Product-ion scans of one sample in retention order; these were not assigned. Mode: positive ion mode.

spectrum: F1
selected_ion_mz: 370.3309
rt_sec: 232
mz_values: [295.1865, 296.1897, 333.2054, 292.1779, 334.2066, 311.1705, 368.2450, 294.0732, 214.9247, 221.1355, 308.7080, 153.9742, 162.0852, 219.1103, 354.3023, 146.0956, 268.1653, 102.1275, 233.0168, 256.1303, 171.0465, 324.1529, 97.0800, 291.1597, 311.6867, 123.1147, 179.1021, 306.1960]
intensity_values: [100, 16, 14, 12, 11, 10, 9, 8, 8, 8, 8, 7, 7, 7, 7, 7, 7, 7, 7, 7, 7, 7, 7, 7, 7, 7, 7, 7]

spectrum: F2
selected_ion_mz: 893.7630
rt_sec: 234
mz_values: [457.2589, 459.2570, 458.2627, 460.2587]
intensity_values: [100, 32, 31, 8]

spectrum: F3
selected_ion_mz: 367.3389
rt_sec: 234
mz_values: [365.2274, 333.2071, 364.8589, 221.1138, 305.1697, 288.2944, 297.1829, 195.1061, 334.2139, 134.9065, 183.1437, 329.6895, 327.2157, 311.1950, 279.1485, 232.9359, 211.1059, 291.1994, 213.0821, 365.1900, 107.0412, 271.1254, 335.2038, 99.0900, 123.1169, 137.0970, 291.1596, 144.0821]
intensity_values: [100, 51, 34, 29, 26, 21, 20, 19, 18, 17, 17, 17, 17, 17, 16, 16, 16, 16, 15, 15, 15, 15, 15, 15, 15, 15, 15, 14]

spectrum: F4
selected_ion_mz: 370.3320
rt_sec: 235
mz_values: [295.1863, 333.2035, 334.2056, 221.1127, 296.1896, 352.2848, 245.0811, 368.2053, 155.1069, 293.1633, 320.2988, 367.2413, 286.1461, 301.1867, 300.1923, 170.1134, 335.2064, 306.6694, 239.1000, 255.1248, 244.1071, 328.1340, 292.2682, 150.9839, 215.0733, 141.1381, 206.0883, 229.1059]
intensity_values: [100, 46, 20, 12, 8, 8, 8, 7, 7, 6, 6, 5, 5, 5, 5, 5, 5, 5, 4, 4, 4, 4, 4, 4, 4, 4, 4, 4]

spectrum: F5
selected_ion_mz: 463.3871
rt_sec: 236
mz_values: [198.1845, 460.2622, 461.2604, 267.2437, 282.2455, 199.1871, 379.2037, 107.0000, 228.0380, 226.0174, 261.1508, 424.2221, 266.1198, 283.2322, 365.1514, 426.6558, 182.0750, 213.1343, 156.1270, 332.1288, 173.0743, 248.0618, 411.2174, 433.2792, 244.0791, 280.1923, 213.1720, 287.1299]
intensity_values: [100, 58, 27, 25, 21, 17, 13, 13, 12, 12, 12, 12, 12, 12, 12, 12, 11, 11, 11, 11, 11, 11, 11, 11, 11, 11, 11, 11]

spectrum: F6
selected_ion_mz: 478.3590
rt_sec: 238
mz_values: [476.2522, 378.2632, 145.0847, 460.2715, 93.9185, 446.2168, 144.0194, 459.2732, 475.2412, 226.0625, 224.0605, 432.6986, 288.0751, 450.3326, 323.1416, 434.6793, 291.6931, 335.6595, 210.0608, 343.1673, 382.1779, 447.2387, 225.0973, 270.7358, 140.9894, 178.0891, 224.0077, 257.1217]
intensity_values: [100, 19, 17, 16, 15, 15, 14, 14, 14, 14, 13, 13, 12, 12, 11, 11, 11, 11, 11, 11, 11, 11, 11, 11, 11, 11, 11, 11]

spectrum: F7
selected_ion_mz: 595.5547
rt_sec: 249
mz_values: [340.1784, 312.1848, 278.2090, 294.1712, 341.1815, 262.1477, 280.1584, 279.2121, 313.1867, 342.1774, 344.1715, 337.7158, 295.1734, 358.1899, 330.1964, 341.2245, 332.2055, 341.1274, 338.2258, 351.1486, 189.1258, 224.2206, 292.1522, 97.0683, 592.3078]
intensity_values: [100, 32, 25, 20, 14, 12, 10, 9, 8, 8, 7, 6, 6, 6, 5, 5, 5, 4, 4, 4, 4, 4, 4, 4, 4]

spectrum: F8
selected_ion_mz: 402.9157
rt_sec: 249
mz_values: [275.1990, 275.7006, 259.1877, 312.1847, 313.1922, 401.1831, 243.1734, 260.1888, 324.1988, 277.1988, 217.1475, 273.1904, 317.7192, 163.1128, 222.1487, 170.0955, 233.1537, 147.1242, 210.1293, 262.1570, 401.2371, 290.1220, 365.6693, 111.1226, 223.1671, 253.1808, 338.1724, 249.1540]
intensity_values: [100, 39, 16, 14, 12, 11, 10, 10, 10, 9, 8, 8, 7, 7, 6, 6, 6, 6, 6, 6, 6, 6, 6, 6, 6, 6, 6, 6]

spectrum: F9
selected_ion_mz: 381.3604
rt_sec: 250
mz_values: [379.2400, 340.1774, 281.1355, 379.2063, 253.1047, 321.1758, 278.2096, 129.0687, 149.0551, 207.0580, 282.1333, 199.0880, 131.0907, 143.1427, 253.1364, 321.1258, 379.7375, 127.0378, 183.0810, 229.1303, 247.1760, 344.1807, 193.0783, 279.8539, 307.1230, 325.1927, 319.1962, 157.0809]
intensity_values: [100, 67, 62, 54, 33, 29, 28, 24, 21, 21, 20, 19, 19, 19, 18, 18, 18, 18, 18, 18, 18, 17, 17, 17, 17, 17, 17, 16]

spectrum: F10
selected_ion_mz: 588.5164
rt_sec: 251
mz_values: [278.2083, 194.0780, 322.1350, 180.0605, 391.2166, 516.2634, 355.1906, 392.2194, 335.1911, 393.2159, 420.2060, 307.2276, 332.3111, 312.1366, 474.3448, 173.0719, 299.2344, 266.0906, 404.2112, 461.7241, 424.2718, 245.0908, 586.3286, 569.3499, 361.1931, 504.2526, 533.2994, 183.0568]
intensity_values: [100, 81, 60, 47, 46, 40, 37, 33, 32, 31, 30, 29, 29, 28, 27, 26, 26, 26, 26, 25, 24, 24, 24, 23, 23, 23, 23, 22]

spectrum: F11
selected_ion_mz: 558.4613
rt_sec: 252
mz_values: [502.2483, 278.2086, 389.1956, 345.2014, 300.2883, 282.2783, 283.2785, 556.3276, 503.2597, 330.1766, 388.1820, 420.6812, 193.0922, 449.1555, 556.7471, 397.7448, 235.1296, 288.9268, 367.2003, 388.7252, 324.2964, 417.1138, 476.2102, 517.1802, 231.0802, 412.1789, 414.1566, 306.1022]
intensity_values: [100, 92, 82, 81, 75, 61, 43, 41, 40, 37, 30, 30, 29, 29, 29, 28, 28, 28, 28, 28, 27, 27, 27, 27, 27, 27, 27, 26]

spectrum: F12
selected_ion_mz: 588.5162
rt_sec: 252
mz_values: [392.2142, 516.2661, 322.1361, 194.0781, 278.2092, 391.2112, 473.2363, 376.1902, 472.2434, 586.3511, 275.1761, 570.3518, 265.1017, 279.2036, 379.1113, 149.0662, 393.2172, 421.2179, 517.2648, 558.3425, 454.7518, 225.0406, 555.3020, 296.2921, 360.0748, 332.1148, 377.1992, 164.1054]
intensity_values: [100, 98, 94, 68, 64, 62, 52, 51, 47, 41, 35, 34, 33, 32, 32, 30, 30, 30, 28, 26, 26, 25, 25, 25, 24, 24, 24, 23]

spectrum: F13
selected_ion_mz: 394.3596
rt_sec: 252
mz_values: [392.2337, 324.1495, 226.1075, 379.1927, 392.2757, 282.0852, 223.1165, 364.2488, 133.1330, 154.0903, 318.1307, 278.2070, 334.1267, 391.2369, 105.0681, 224.2058, 351.2642, 231.0378, 134.1750, 137.0559, 266.1473, 385.1908, 125.0586, 368.7041, 189.1593, 213.0271, 310.3850, 315.1159]
intensity_values: [100, 90, 80, 73, 72, 71, 70, 67, 63, 62, 61, 60, 60, 59, 58, 58, 58, 57, 56, 56, 54, 54, 53, 53, 52, 52, 52, 51]

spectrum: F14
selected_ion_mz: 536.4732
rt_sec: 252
mz_values: [278.2090, 279.2130, 445.2982, 387.2178, 405.2801, 280.2122, 196.0944, 533.2787, 534.2929, 278.2856, 395.0668, 163.0823, 177.0471, 257.1409, 417.1422, 231.1134, 198.1122, 210.1589, 268.1036, 419.2296, 339.6889, 203.1021, 405.2352]
intensity_values: [100, 36, 17, 6, 6, 5, 5, 5, 5, 5, 5, 5, 5, 4, 4, 4, 4, 4, 4, 4, 4, 4, 4]

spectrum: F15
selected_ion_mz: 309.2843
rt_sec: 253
mz_values: [307.1879, 294.2772, 275.2032, 307.2204, 277.2176, 137.0925, 179.1103, 136.9970, 205.0912, 307.1559, 158.9945, 280.1804, 285.2858, 107.0826, 248.0967, 171.0935, 258.2046, 105.0702, 160.9550, 301.7076, 123.0928, 130.0472, 259.2063, 291.1916, 189.1231, 231.0954, 277.1827, 109.0652]
intensity_values: [100, 83, 66, 51, 50, 32, 29, 28, 28, 25, 24, 23, 23, 23, 23, 22, 22, 22, 22, 22, 21, 21, 21, 21, 21, 21, 21, 20]

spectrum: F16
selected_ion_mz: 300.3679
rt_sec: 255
mz_values: [282.2764, 283.2841, 257.2432, 298.2096, 252.2792, 209.2339, 143.0285, 165.1674, 298.1431, 211.2014, 213.0939, 180.9829, 228.2337, 216.1107, 298.3471, 179.9633, 239.1653, 126.9683, 260.1360, 264.2626, 155.1071, 47.0479, 123.0419, 153.0744, 220.9225, 268.2436, 295.1184, 105.0660]
intensity_values: [100, 13, 11, 9, 8, 8, 7, 7, 7, 7, 7, 7, 7, 6, 6, 6, 6, 6, 6, 6, 6, 6, 6, 6, 6, 6, 6, 6]

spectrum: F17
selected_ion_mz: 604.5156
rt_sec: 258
mz_values: [391.2072, 423.1985, 194.0772, 376.1828, 390.1966, 392.2102, 180.0639, 408.2081, 322.1360, 424.1979, 275.1707, 278.2077]
intensity_values: [100, 19, 18, 11, 11, 10, 9, 9, 7, 6, 4, 4]

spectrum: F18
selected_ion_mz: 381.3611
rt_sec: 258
mz_values: [221.1161, 379.2405, 379.2113, 315.1557, 263.1291, 345.2036, 207.0952, 165.0473, 335.1808, 313.1288, 251.0608, 123.0486, 179.0889, 335.2478, 341.2014, 158.0475, 276.1978, 352.2396, 169.0565, 259.1613, 295.1594, 307.1474, 236.1130, 365.1618, 225.0943, 306.2519, 343.1853, 222.1160]
intensity_values: [100, 89, 55, 51, 43, 43, 41, 33, 33, 33, 32, 31, 31, 31, 30, 29, 29, 29, 28, 28, 28, 28, 28, 28, 27, 27, 27, 26]

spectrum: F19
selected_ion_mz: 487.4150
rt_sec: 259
mz_values: [485.2504, 484.2812, 165.1266, 408.2457, 452.2095, 175.0618, 381.6570, 130.0653, 182.0084, 269.1341, 367.9862, 127.0087, 286.0794, 289.0351, 278.2167, 309.1208, 201.9818, 232.0824, 317.1307, 235.2181, 104.0589, 137.0249, 166.1586, 429.2167, 264.2342, 304.1663, 329.1336, 338.1577]
intensity_values: [100, 59, 46, 45, 43, 43, 41, 41, 41, 40, 40, 39, 38, 38, 37, 37, 36, 35, 35, 34, 33, 33, 33, 33, 33, 33, 33, 33]

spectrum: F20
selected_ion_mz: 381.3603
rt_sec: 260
mz_values: [221.1149, 379.2461, 379.2036, 305.1734, 379.1621, 275.1591, 150.0907, 180.0755, 366.3620, 137.0595, 165.0243, 219.1046, 171.0622, 162.9731, 303.1850, 123.1214, 136.0600, 173.0929, 203.1428, 286.1803, 169.1212, 218.8955, 238.1814, 276.1549, 321.1188, 345.0604, 253.8143, 173.0091]
intensity_values: [100, 91, 72, 35, 35, 34, 32, 30, 30, 29, 28, 28, 27, 27, 27, 26, 26, 26, 26, 26, 25, 25, 25, 25, 25, 25, 24, 24]

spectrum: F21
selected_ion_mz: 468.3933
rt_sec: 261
mz_values: [466.2701, 182.0727, 146.0954, 210.0672, 178.1203, 211.0751, 194.0723, 184.0701, 148.1115, 195.0436, 160.0788, 147.1046, 174.0934, 183.0766, 133.0874, 131.0713, 164.1076, 196.0668, 285.2476, 415.0074, 156.0254, 278.1225, 222.1220, 238.1230, 424.9321, 179.1243, 180.1449, 255.0871]
intensity_values: [100, 25, 24, 21, 21, 18, 16, 16, 14, 14, 11, 8, 8, 8, 8, 8, 7, 7, 6, 6, 6, 5, 5, 5, 5, 4, 4, 4]

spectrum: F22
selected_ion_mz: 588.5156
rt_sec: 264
mz_values: [586.3453, 392.2137, 194.0787, 586.2682, 278.2102, 322.1321, 486.2596, 376.1862, 516.2651, 504.2973, 556.3380, 275.1721, 393.2169, 455.4847, 514.2413, 259.0109, 195.0863, 391.1992, 586.4121, 269.1929, 219.1282, 147.0784, 99.0822, 317.6660, 220.0157, 272.1037, 498.2562, 226.9490]
intensity_values: [100, 30, 23, 23, 18, 17, 16, 14, 12, 12, 11, 9, 8, 7, 7, 7, 7, 7, 7, 7, 7, 6, 6, 6, 6, 6, 6, 6]

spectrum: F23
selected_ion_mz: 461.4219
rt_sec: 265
mz_values: [458.2473, 459.2543, 426.2278, 149.0975, 202.0463, 409.1999, 221.1121, 348.2136, 427.2274, 415.2860, 193.0232, 313.1748, 331.6620, 444.1842, 132.1432, 91.0826, 277.1897, 148.9788, 224.1045, 329.2603, 349.2296, 309.1841, 402.7089, 341.6502, 109.0642, 210.0725, 239.1252, 151.1188]
intensity_values: [100, 83, 83, 60, 59, 52, 47, 47, 46, 46, 40, 40, 40, 40, 40, 39, 39, 38, 38, 38, 38, 38, 38, 37, 36, 36, 36, 36]

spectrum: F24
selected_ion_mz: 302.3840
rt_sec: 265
mz_values: [284.2942, 285.2981, 266.2849, 254.2838, 283.2820, 282.2802, 211.2045, 252.2858, 265.1148, 198.0508, 268.1364, 279.1656, 209.1478, 223.1524, 267.1240, 144.0776, 255.1032, 285.2342, 122.1080, 185.1303, 192.1479, 203.1333, 240.2695, 212.1164, 255.1837, 109.0995, 193.2195, 241.0737]
intensity_values: [100, 38, 17, 17, 14, 13, 12, 11, 11, 9, 9, 9, 8, 8, 8, 8, 8, 8, 8, 8, 8, 8, 8, 7, 7, 7, 7, 7]

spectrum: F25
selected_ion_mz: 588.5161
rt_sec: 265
mz_values: [586.3454, 392.2205, 486.2578, 496.2383, 322.1344, 248.1219, 194.0789, 323.1475, 504.2715, 376.1858, 278.2053, 247.0918, 127.0783, 284.3021, 375.2396, 423.1944, 152.0301, 351.1973, 399.0915, 312.0456, 195.0816, 500.2654, 275.1710, 379.0341, 463.3164, 556.3344, 249.1824, 250.0312]
intensity_values: [100, 36, 26, 23, 22, 22, 21, 19, 19, 16, 16, 15, 15, 15, 15, 15, 14, 14, 14, 14, 13, 13, 13, 13, 13, 13, 13, 13]

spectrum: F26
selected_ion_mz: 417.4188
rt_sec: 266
mz_values: [144.0795, 221.1153, 132.0779, 145.0806, 166.0612, 368.1812, 415.7011, 155.1073, 277.1082, 335.1643, 279.1922, 324.0889, 361.1898, 181.0140, 313.1361, 340.1761, 187.0493, 245.1565, 274.0759, 358.7021, 224.0658, 281.1411, 302.1779, 378.6856, 151.0796, 253.1262, 293.1484, 325.0998]
intensity_values: [100, 26, 21, 18, 14, 14, 14, 14, 14, 14, 13, 13, 13, 12, 12, 12, 12, 12, 12, 12, 12, 12, 12, 12, 11, 11, 11, 11]

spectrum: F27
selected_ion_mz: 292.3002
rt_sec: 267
mz_values: [129.0959, 149.0953, 179.0463, 180.1156, 254.0458, 197.1333, 147.1194, 272.2408, 280.1237, 193.0480, 273.2331, 163.0976, 105.0722, 150.1029, 167.0318, 255.1189, 149.0589, 190.1643, 227.1229, 205.0018, 233.1658, 275.2068, 252.1213, 151.0722, 178.9984, 189.1149, 147.0422, 249.1068]
intensity_values: [100, 90, 90, 88, 88, 86, 84, 84, 84, 83, 83, 81, 79, 79, 79, 79, 76, 76, 76, 74, 74, 74, 72, 71, 71, 71, 69, 69]

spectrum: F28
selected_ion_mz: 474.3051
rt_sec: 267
mz_values: [165.0100, 179.1432, 222.1621, 167.0056, 236.0198, 146.0588, 457.1825, 471.2740, 472.2665, 170.0359, 442.1721, 96.9684, 180.0515, 237.1385, 223.1634, 147.0418, 184.0365, 448.7255, 157.0585, 180.0194, 224.1729, 76.0291, 124.1192, 145.0224, 327.2449, 375.2432, 240.0983, 132.0516]
intensity_values: [100, 89, 66, 65, 63, 48, 44, 43, 38, 38, 38, 36, 32, 32, 31, 30, 30, 30, 29, 29, 29, 28, 28, 28, 28, 28, 28, 27]

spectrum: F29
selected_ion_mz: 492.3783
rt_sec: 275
mz_values: [489.2950, 490.2863, 460.1948, 278.2079, 490.3893]
intensity_values: [100, 59, 38, 32, 27]

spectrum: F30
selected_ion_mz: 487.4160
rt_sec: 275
mz_values: [484.2787, 485.2850, 209.0958, 443.7111, 439.2371, 196.0507, 131.0005, 156.0303, 248.0934, 185.0354, 484.7820, 97.0663, 462.7293, 146.0642, 233.0868, 261.9555, 464.1900, 259.0844, 148.0814, 142.0024, 147.0325, 165.0199, 168.0083, 285.2419, 427.1743, 436.5065, 455.2227, 200.0483]
intensity_values: [100, 88, 60, 56, 55, 54, 52, 52, 52, 50, 50, 49, 49, 48, 48, 48, 47, 46, 45, 44, 44, 44, 44, 44, 44, 44, 44, 43]

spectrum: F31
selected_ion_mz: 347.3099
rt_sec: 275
mz_values: [345.2031, 207.1725, 315.0647, 123.1170, 144.9337, 193.1225, 219.1693, 131.0907, 293.1698, 306.1543, 332.2054, 110.9758, 203.1683, 269.1373, 259.1261, 206.1285, 210.0262, 125.0920, 345.0751, 307.1334, 166.0585, 147.0759, 176.0820, 226.2241, 294.1344, 338.0991, 175.0986, 140.9894]
intensity_values: [100, 18, 14, 14, 13, 13, 13, 13, 12, 12, 12, 12, 12, 12, 11, 11, 11, 11, 11, 11, 11, 10, 10, 10, 10, 10, 10, 10]

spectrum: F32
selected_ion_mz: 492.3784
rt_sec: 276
mz_values: [489.2933, 490.2752, 133.0618]
intensity_values: [100, 97, 82]

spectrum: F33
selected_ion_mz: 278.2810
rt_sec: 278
mz_values: [235.0997, 256.1166, 202.0920, 249.1818, 234.1043, 166.9970, 121.1030, 258.0542, 256.1686, 247.1103, 255.1115, 209.0412, 210.0838, 204.1820, 209.1275, 232.1774, 246.0946, 168.9556, 257.1154, 213.1346, 253.1174, 191.0983, 264.1137, 265.1146, 175.1539, 165.0984, 270.1272]
intensity_values: [100, 100, 97, 80, 77, 75, 66, 59, 58, 57, 57, 56, 56, 55, 55, 55, 55, 54, 54, 53, 53, 52, 52, 52, 51, 50, 50]

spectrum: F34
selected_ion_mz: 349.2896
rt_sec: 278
mz_values: [347.2184, 347.1739, 221.1145, 178.0599, 245.1469, 217.1210, 288.1156, 332.0785, 165.0217, 140.9209, 186.1522, 252.1307, 306.1404, 221.1867, 231.0952, 184.0110, 193.0811, 195.0296, 221.0803, 236.9086, 255.1029, 315.1777, 346.3144, 179.0702, 253.1839, 318.0100, 161.0637, 278.2054]
intensity_values: [100, 39, 19, 17, 17, 16, 16, 16, 14, 14, 14, 14, 14, 13, 12, 12, 12, 12, 12, 12, 12, 12, 12, 12, 12, 12, 11, 11]

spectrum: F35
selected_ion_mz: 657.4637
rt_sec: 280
mz_values: [580.2598, 579.2582, 569.2731, 639.2882, 548.2308, 626.2874, 539.2482, 486.7574, 464.2587, 488.2125, 607.3746, 224.0805, 397.6853, 95.1179, 243.9987, 382.0031, 425.2274, 490.2589, 495.2189, 518.5975, 134.0898, 150.0907, 255.1602, 418.7205, 607.2520, 608.2841, 321.1259, 489.7436]
intensity_values: [100, 92, 87, 83, 81, 70, 63, 57, 54, 46, 46, 46, 46, 45, 45, 45, 45, 45, 45, 45, 44, 44, 44, 44, 44, 44, 43, 43]

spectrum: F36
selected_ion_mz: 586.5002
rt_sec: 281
mz_values: [530.2761, 472.2428, 514.2368, 584.2792, 498.2524, 583.3178, 412.7609, 376.1835, 494.3219, 576.2772, 278.1757, 516.2698, 490.2151, 501.3306, 217.1214, 228.2699, 230.1949, 428.7305, 544.7794, 407.8760, 495.3298, 474.3235, 465.1468, 194.0787, 261.1073, 279.2010, 441.2963, 247.1167]
intensity_values: [100, 90, 84, 72, 71, 71, 69, 68, 67, 63, 61, 61, 60, 60, 59, 59, 59, 59, 59, 57, 57, 56, 55, 54, 54, 54, 54, 53]

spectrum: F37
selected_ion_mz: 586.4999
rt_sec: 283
mz_values: [392.2128, 194.0832, 369.2009, 493.3282, 515.2571, 499.2591, 160.1154, 181.0646, 445.1037, 334.1121, 516.2684, 93.0700, 175.0591, 309.0403, 393.2654, 421.2852, 458.2376, 390.1072, 508.2191, 409.1265, 463.7014, 498.2631, 298.9591, 478.2661, 489.3033, 106.0739, 235.0929, 349.1491]
intensity_values: [100, 94, 81, 80, 78, 73, 67, 64, 62, 61, 61, 60, 60, 60, 60, 60, 60, 59, 59, 56, 56, 56, 55, 55, 55, 54, 54, 54]

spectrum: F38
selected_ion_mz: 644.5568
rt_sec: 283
mz_values: [306.1684, 478.2874, 300.0989, 479.2939, 248.1212, 317.1828, 223.1402, 556.7188, 579.4337, 611.2742, 554.2427, 271.0142, 348.1720, 549.2651, 121.0658, 323.2187, 370.3794, 379.2124, 399.6756, 401.2419, 372.1126, 148.1069, 167.0677, 353.2321, 468.4222, 478.2440, 546.5126, 190.0847]
intensity_values: [100, 87, 75, 75, 55, 45, 44, 44, 43, 41, 40, 39, 39, 39, 38, 38, 38, 38, 38, 38, 36, 35, 35, 35, 35, 35, 35, 35]

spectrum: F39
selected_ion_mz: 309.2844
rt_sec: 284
mz_values: [307.1878, 307.2280, 307.1538, 109.0994, 307.0862, 207.1805, 246.1290, 289.2175, 211.1107, 226.1552, 277.1819, 181.1262, 257.1872, 121.1011, 284.0869, 131.0838, 221.1088, 244.1197, 246.0947, 185.1201, 204.0796, 214.0999, 224.9957, 168.0386, 278.2218, 113.0585, 261.1220, 97.0635]
intensity_values: [100, 19, 17, 16, 16, 14, 13, 12, 12, 12, 11, 11, 11, 11, 11, 11, 11, 11, 10, 10, 10, 10, 10, 10, 10, 10, 10, 9]

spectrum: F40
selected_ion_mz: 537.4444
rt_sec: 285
mz_values: [535.3189, 534.3058, 348.1927, 278.2105, 281.1000, 535.2620, 414.0644, 507.4969, 355.0798, 490.1925, 161.0583, 472.2743, 532.7939, 247.1353, 520.2750, 178.0869, 275.0481, 330.2751, 357.1581, 498.4962, 254.0393, 491.9827, 513.2867, 534.2273, 187.1144, 261.1735, 265.0821, 360.1954]
intensity_values: [100, 98, 63, 58, 58, 58, 55, 55, 54, 53, 51, 50, 50, 49, 49, 47, 47, 47, 47, 47, 46, 46, 46, 46, 45, 45, 44, 44]

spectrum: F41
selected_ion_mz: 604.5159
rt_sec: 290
mz_values: [460.2377, 391.2071, 530.2823, 376.1827, 446.2231, 390.1993, 572.3258, 322.1409, 417.2152, 423.1898, 288.1528, 580.7325, 275.1754, 567.2421, 500.2662, 205.1613, 424.2022, 309.2118, 414.6993, 416.2110, 461.2457, 438.2793, 193.9557, 194.0793, 602.3071, 255.1951, 296.9843, 180.0634]
intensity_values: [100, 83, 68, 64, 63, 60, 58, 55, 50, 47, 46, 46, 43, 38, 37, 37, 36, 36, 34, 34, 34, 33, 32, 32, 32, 31, 31, 30]

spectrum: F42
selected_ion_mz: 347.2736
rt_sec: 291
mz_values: [345.2004, 287.2029, 308.9808, 345.1645, 257.2525, 276.0986, 125.0207, 248.1341, 307.1996, 139.1103, 261.0932, 313.8509, 139.0775, 240.2030, 270.1108, 339.1242, 317.1554, 325.1065, 329.2021, 163.1147, 206.0989, 207.1353, 221.0763, 179.1474, 189.1667, 223.0897, 332.1618, 285.1243]
intensity_values: [100, 28, 24, 20, 18, 18, 16, 16, 16, 16, 16, 16, 15, 15, 15, 15, 15, 14, 14, 14, 14, 14, 14, 14, 14, 14, 14, 14]

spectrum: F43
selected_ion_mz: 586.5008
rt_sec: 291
mz_values: [194.0749, 392.2212, 427.9231, 514.2543, 584.3387, 499.2652, 185.1166, 500.0657, 197.0884, 459.2130, 526.2831, 376.1967, 146.0954, 348.1348, 225.1390, 291.1157, 583.2908, 235.0868, 238.0001, 346.1552, 369.1511, 513.7648, 243.0919, 275.1670, 282.1419, 310.2092, 322.1390, 494.3272]
intensity_values: [100, 91, 81, 81, 76, 71, 67, 67, 62, 62, 62, 61, 57, 56, 55, 55, 55, 54, 54, 54, 54, 54, 52, 52, 52, 52, 52, 52]

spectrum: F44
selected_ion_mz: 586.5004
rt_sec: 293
mz_values: [498.2493, 275.1704, 514.2532, 257.0611, 245.1188, 198.0898, 415.2262, 229.1183, 235.0930, 314.1013, 481.6794, 330.1238, 477.8833, 482.2560, 577.1561, 179.1102, 252.1749, 376.2035, 182.0191, 206.0914, 221.1178, 283.1087, 291.1904, 506.2563, 535.3784, 224.0686, 301.2237, 549.2932]
intensity_values: [100, 90, 81, 74, 60, 56, 56, 53, 53, 53, 53, 51, 50, 50, 50, 49, 49, 49, 48, 48, 48, 48, 48, 48, 48, 47, 47, 47]

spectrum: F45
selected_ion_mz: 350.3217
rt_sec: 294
mz_values: [348.2188, 348.1879, 248.1398, 217.1195, 332.1941, 348.2445, 314.1620, 213.1315, 249.7445, 247.7675, 291.1560, 79.9294, 210.2231, 275.3056, 284.0601, 289.0754, 295.1900, 129.0551, 221.0881, 272.1322, 238.0522, 122.0705, 179.1447, 233.1151, 250.1220, 279.2430, 288.2033, 347.2197]
intensity_values: [100, 65, 59, 40, 38, 35, 35, 29, 28, 28, 27, 26, 26, 26, 25, 25, 25, 24, 23, 23, 23, 23, 23, 23, 23, 23, 23, 23]

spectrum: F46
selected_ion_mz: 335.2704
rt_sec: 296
mz_values: [333.2072, 306.1753, 133.0664, 135.0523, 147.0783, 245.0939, 258.0702, 211.1176, 258.2759, 227.1078, 263.1291, 305.1838, 333.1570, 209.1361, 295.1639, 332.6952, 179.0862, 259.2799, 253.1048, 136.0716, 190.0490, 333.6649, 189.0847, 274.8998, 212.9313, 273.9505, 117.0710, 218.8955]
intensity_values: [100, 50, 47, 42, 42, 42, 40, 38, 38, 37, 37, 37, 37, 36, 36, 36, 36, 35, 34, 33, 33, 33, 31, 31, 31, 31, 30, 30]

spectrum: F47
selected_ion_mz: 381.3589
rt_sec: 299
mz_values: [281.1435, 261.1455, 235.1264, 220.0568, 175.9104, 266.0321, 332.7168, 347.2258, 211.0684, 362.0974, 279.2118, 293.2107, 128.0715, 333.1670, 123.1125, 190.1642, 249.0753, 271.1845, 317.1270, 221.1118, 310.2131, 379.2084, 161.1327, 379.2375, 287.9805, 296.0453, 376.0258, 220.1513]
intensity_values: [100, 83, 80, 78, 66, 66, 66, 66, 65, 65, 64, 64, 63, 60, 59, 59, 59, 59, 59, 57, 57, 57, 54, 53, 51, 51, 51, 50]

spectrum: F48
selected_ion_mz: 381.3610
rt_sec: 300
mz_values: [379.2454, 353.0905, 121.1031, 159.1201, 177.1241, 224.2015, 262.1469, 221.1140, 250.1602, 261.1386, 203.1345, 363.2840, 235.1207, 133.0964, 310.2276, 221.0619, 371.7060, 379.2023, 247.1357, 285.2389, 295.1495, 321.1690, 368.7580, 112.0770, 233.0840, 233.1083, 145.1065, 201.1232]
intensity_values: [100, 84, 81, 78, 78, 78, 75, 70, 68, 66, 64, 64, 62, 60, 60, 59, 59, 59, 58, 56, 56, 56, 55, 53, 53, 53, 52, 52]

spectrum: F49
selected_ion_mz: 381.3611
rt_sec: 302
mz_values: [261.1494, 347.2150, 98.9040, 217.2121, 263.1584, 126.9953, 58.9080, 144.0107, 222.1221, 278.1525, 223.0899, 318.1877, 186.1035, 283.1960, 379.2937, 129.0711, 259.0975, 317.2514, 133.0964, 264.0791, 282.2492, 169.0851, 181.0836, 279.0692, 219.0959, 249.1321, 343.1708, 107.9657]
intensity_values: [100, 77, 72, 68, 65, 60, 58, 56, 56, 56, 54, 54, 53, 53, 52, 49, 49, 49, 48, 48, 48, 47, 47, 47, 46, 46, 46, 45]

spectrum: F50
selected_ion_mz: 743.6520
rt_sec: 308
mz_values: [578.3630, 325.2325, 542.1028, 307.1684, 306.1628, 577.3565, 327.1836, 348.1929, 569.3145, 257.0516, 446.6667, 652.5381, 290.8646, 367.2194, 590.2314, 142.0498, 288.9302, 437.1886, 610.4432, 176.1032, 304.1524, 184.0407, 439.2587, 349.1492, 409.1628, 512.1832, 238.0555, 384.1956]
intensity_values: [100, 90, 73, 70, 70, 63, 56, 50, 48, 46, 46, 46, 45, 45, 45, 43, 43, 43, 42, 41, 41, 40, 40, 39, 38, 38, 37, 37]

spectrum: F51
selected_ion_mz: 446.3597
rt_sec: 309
mz_values: [318.1279, 363.1775, 413.2318, 409.1991, 414.2122, 407.2614, 443.2321, 297.1284, 247.1323, 274.2141, 396.2898, 353.2098, 358.0803, 399.1469, 412.2216, 163.8430, 325.1426, 186.0952, 251.1838, 161.1089, 323.0865, 343.1834, 355.2095, 322.2287, 323.2009, 444.3030, 261.1319, 320.1203]
intensity_values: [100, 77, 65, 56, 48, 48, 48, 47, 46, 46, 45, 44, 44, 44, 44, 44, 44, 43, 43, 42, 42, 41, 41, 40, 40, 40, 39, 39]

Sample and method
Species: Cyanobacteria
Acquired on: maXis
Study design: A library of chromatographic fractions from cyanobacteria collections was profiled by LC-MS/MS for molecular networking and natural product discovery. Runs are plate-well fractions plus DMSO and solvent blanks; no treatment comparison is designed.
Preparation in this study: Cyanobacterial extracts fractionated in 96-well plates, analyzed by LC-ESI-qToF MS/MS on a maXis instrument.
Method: LC-ESI-qToF MS/MS, maXis
Project: Cyanobacteria
Accession: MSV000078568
